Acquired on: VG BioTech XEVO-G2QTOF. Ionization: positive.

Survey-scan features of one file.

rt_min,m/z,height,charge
0.82,122.924,1.3e3,-
0.99,381.079,1.0e3,1
1.22,130.122,1.5e2,-
1.30,132.137,4.5e2,-
1.30,133.146,2.0e1,-
1.38,130.053,4.3e1,-
1.38,308.090,2.5e2,-
1.38,76.021,7.3e1,-
1.39,179.049,2.9e2,-
1.39,162.021,1.6e2,-
1.41,310.085,4.3e1,-
1.42,130.046,2.3e1,-
1.66,198.152,6.4e1,-
1.66,198.144,1.1e2,-
1.68,198.149,8.5e1,-
1.81,103.052,1.7e2,-
1.81,121.065,1.4e3,1
1.83,77.038,8.7e1,-
1.83,93.064,7.6e1,-
1.88,84.077,4.9e1,-
1.90,126.125,6.0e1,-
1.93,202.180,3.2e3,1
1.93,84.084,6.3e1,-
1.93,84.080,8.8e1,-
1.95,142.124,1.8e2,-
2.16,117.030,1.0e2,-
2.21,251.139,6.5e3,1
2.21,163.039,6.2e3,1
2.21,145.028,1.6e3,1
2.21,89.107,1.3e3,-
2.21,117.033,8.3e2,1
2.21,89.038,5.7e2,-
2.22,234.112,1.1e3,-
2.22,135.043,1.1e3,1
2.23,72.081,6.1e2,1
2.40,236.120,8.1e1,-
2.41,107.048,3.8e2,-
2.41,115.085,2.0e2,-
2.41,77.038,7.8e1,-
2.41,251.139,1.5e4,1
